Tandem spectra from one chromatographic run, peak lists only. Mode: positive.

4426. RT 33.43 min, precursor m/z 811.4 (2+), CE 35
<MZ>666.2 680.1 681.2 722.7 736.6 737.6 788.1 1164.6 1165.6 1221.5</MZ>
<intensity>15.37 64.21 8.76 13.06 100.00 24.91 17.33 16.67 10.51 8.28</intensity>

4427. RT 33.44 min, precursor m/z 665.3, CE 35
<MZ>243.3 283.3 293.2 437.5 455.1 473.0 474.5 554.5 647.0 647.9</MZ>
<intensity>4.79 5.95 41.36 22.56 100.00 58.98 7.23 6.31 16.74 9.92</intensity>

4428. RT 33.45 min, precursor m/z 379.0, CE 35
<MZ>310.0 311.0 312.0</MZ>
<intensity>100.00 13.98 30.59</intensity>

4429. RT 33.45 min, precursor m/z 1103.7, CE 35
<MZ>485.4 607.4 647.3 665.4 666.4 892.4 1043.5 1044.5 1083.6 1084.6</MZ>
<intensity>12.94 9.45 20.74 100.00 31.84 15.17 28.66 18.32 20.31 12.68</intensity>

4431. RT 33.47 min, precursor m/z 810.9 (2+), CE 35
<MZ>665.8 666.6 680.1 722.6 736.7 737.6 788.0 1065.6 1164.6 1165.6</MZ>
<intensity>11.00 15.08 58.59 14.01 100.00 23.43 17.26 10.25 17.85 12.94</intensity>

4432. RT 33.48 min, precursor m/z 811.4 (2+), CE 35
<MZ>666.6 680.1 681.2 722.7 736.7 737.6 788.1 1164.6 1165.6 1221.7</MZ>
<intensity>9.05 53.08 12.98 15.22 100.00 23.38 16.88 17.44 11.07 9.97</intensity>

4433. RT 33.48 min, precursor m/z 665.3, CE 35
<MZ>283.3 293.3 419.0 437.3 455.0 472.4 473.2 554.7 629.3 647.0</MZ>
<intensity>13.44 60.79 14.17 48.05 100.00 12.35 44.34 18.27 21.37 37.57</intensity>

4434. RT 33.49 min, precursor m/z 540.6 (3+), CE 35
<MZ>456.3 491.4 497.9 509.8 525.6 583.0 679.8 680.5 736.3 737.2</MZ>
<intensity>3.99 17.58 8.86 12.66 6.13 5.81 5.22 4.96 100.00 93.41</intensity>

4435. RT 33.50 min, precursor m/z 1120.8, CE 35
<MZ>665.3 666.4 893.5 1043.4 1044.4 1045.5 1084.5 1101.4 1102.5 1103.5</MZ>
<intensity>49.05 45.68 20.76 20.47 27.66 13.33 30.76 11.74 100.00 10.45</intensity>

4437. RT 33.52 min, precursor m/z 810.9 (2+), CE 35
<MZ>666.1 679.8 680.4 681.2 723.1 736.6 737.6 788.2 1164.6 1165.6</MZ>
<intensity>20.34 32.28 29.66 12.92 11.60 100.00 22.11 16.47 23.14 12.54</intensity>

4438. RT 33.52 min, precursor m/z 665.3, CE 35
<MZ>283.1 293.4 337.2 437.4 455.3 473.1 553.1 630.0 646.9 647.7</MZ>
<intensity>11.04 38.18 10.75 38.38 100.00 59.67 10.37 9.45 46.26 9.99</intensity>

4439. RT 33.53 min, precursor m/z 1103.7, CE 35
<MZ>486.4 647.4 648.4 665.4 666.3 892.5 1043.5 1044.6 1083.7 1084.7</MZ>
<intensity>13.53 23.46 12.05 100.00 40.11 11.62 33.91 16.94 22.62 12.48</intensity>

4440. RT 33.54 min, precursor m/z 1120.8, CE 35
<MZ>665.3 666.4 893.4 1043.6 1044.5 1084.8 1085.7 1101.5 1102.6 1103.6</MZ>
<intensity>56.49 61.28 12.79 11.26 18.65 24.80 11.59 18.10 100.00 9.83</intensity>

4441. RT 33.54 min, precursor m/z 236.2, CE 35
<MZ>86.0 87.1</MZ>
<intensity>100.00 5.18</intensity>

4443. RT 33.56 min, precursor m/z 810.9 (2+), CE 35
<MZ>666.6 680.1 681.2 722.6 736.7 737.6 788.2 1164.6 1165.5 1221.6</MZ>
<intensity>12.34 62.21 12.43 17.25 100.00 21.57 18.47 21.00 12.11 11.78</intensity>

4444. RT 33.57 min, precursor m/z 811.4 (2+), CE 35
<MZ>666.2 680.1 681.0 722.6 736.4 737.1 788.3 1065.5 1164.6 1165.6</MZ>
<intensity>26.03 97.56 18.35 30.47 100.00 99.61 35.86 16.71 28.34 19.20</intensity>

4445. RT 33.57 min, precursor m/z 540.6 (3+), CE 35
<MZ>491.6 498.0 510.0 525.9 583.0 626.3 680.1 681.1 736.6 737.6</MZ>
<intensity>15.67 4.70 9.27 6.06 2.48 2.63 4.93 2.71 100.00 17.58</intensity>

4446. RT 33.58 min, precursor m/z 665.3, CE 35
<MZ>283.2 293.3 392.9 437.2 455.2 472.5 473.2 628.7 646.8 647.5</MZ>
<intensity>11.02 35.16 11.33 43.70 100.00 14.28 34.23 11.46 28.66 15.81</intensity>

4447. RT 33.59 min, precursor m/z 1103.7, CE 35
<MZ>485.3 647.4 665.4 666.4 892.5 1043.5 1044.5 1045.6 1083.6 1084.7</MZ>
<intensity>14.95 20.31 100.00 40.21 12.12 39.79 18.52 12.51 23.86 14.27</intensity>

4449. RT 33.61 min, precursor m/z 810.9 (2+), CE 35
<MZ>666.1 679.9 680.6 722.5 723.1 736.6 737.6 788.2 1164.6 1165.6</MZ>
<intensity>18.15 37.77 31.79 11.88 13.94 100.00 24.84 14.89 18.59 12.62</intensity>

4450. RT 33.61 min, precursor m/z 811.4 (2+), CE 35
<MZ>666.1 680.1 681.0 722.4 723.1 736.4 737.1 788.0 1164.6 1165.6</MZ>
<intensity>23.47 100.00 15.15 16.03 18.47 90.82 99.27 21.41 29.76 14.40</intensity>

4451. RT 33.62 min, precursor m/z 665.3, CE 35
<MZ>293.3 337.1 437.4 454.4 455.2 473.0 628.5 629.2 646.3 647.1</MZ>
<intensity>37.84 9.46 47.53 7.94 100.00 53.12 9.69 19.24 16.24 31.96</intensity>

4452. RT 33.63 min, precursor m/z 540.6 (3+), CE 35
<MZ>491.5 498.0 509.6 510.2 526.0 582.9 680.1 736.6 737.5 738.1</MZ>
<intensity>17.93 3.94 2.95 5.08 2.23 3.50 5.78 100.00 12.32 3.04</intensity>

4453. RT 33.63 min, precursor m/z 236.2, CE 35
<MZ>86.0 87.0</MZ>
<intensity>100.00 6.59</intensity>

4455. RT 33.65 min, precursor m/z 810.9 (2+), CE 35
<MZ>666.1 679.9 680.5 722.7 736.3 737.1 788.7 793.3 1164.5 1165.5</MZ>
<intensity>30.71 60.99 46.53 27.25 100.00 95.80 19.31 15.37 30.88 19.41</intensity>

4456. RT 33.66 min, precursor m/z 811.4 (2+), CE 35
<MZ>666.1 679.8 680.6 722.5 736.6 737.6 787.8 788.4 1164.6 1165.6</MZ>
<intensity>14.36 26.10 32.28 9.75 100.00 24.60 9.88 10.91 15.53 12.32</intensity>

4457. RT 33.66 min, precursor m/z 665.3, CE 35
<MZ>283.3 293.4 337.1 437.3 455.2 473.1 629.1 630.1 646.9 647.7</MZ>
<intensity>9.47 35.72 13.61 35.08 100.00 80.66 19.78 16.05 52.69 12.92</intensity>

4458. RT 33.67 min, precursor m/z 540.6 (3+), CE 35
<MZ>456.2 481.9 491.5 498.1 509.7 524.9 525.8 680.1 736.4 737.0</MZ>
<intensity>3.29 5.19 23.47 7.82 16.89 5.02 5.67 13.17 100.00 93.99</intensity>

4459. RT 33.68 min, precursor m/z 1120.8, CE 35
<MZ>665.2 666.4 893.4 1043.9 1044.6 1084.6 1085.6 1101.5 1102.5 1103.6</MZ>
<intensity>11.52 53.91 14.26 8.06 21.47 18.47 5.67 18.43 100.00 7.32</intensity>

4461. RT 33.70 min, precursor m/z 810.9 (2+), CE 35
<MZ>666.1 680.1 681.1 722.6 736.6 737.6 787.9 788.6 1164.5 1165.6</MZ>
<intensity>19.03 65.77 16.15 18.42 100.00 21.94 11.43 12.85 19.63 12.19</intensity>

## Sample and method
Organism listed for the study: Solanum melongena
Acquired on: LTQ-FT (Thermo Fisher Scientific)
This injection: cultivar: Senryounigou; organism: Solanum melongena; tissue: flesh of fruit
Dataset: Comparison of metabolites among eggplant fruit tissues
Accession: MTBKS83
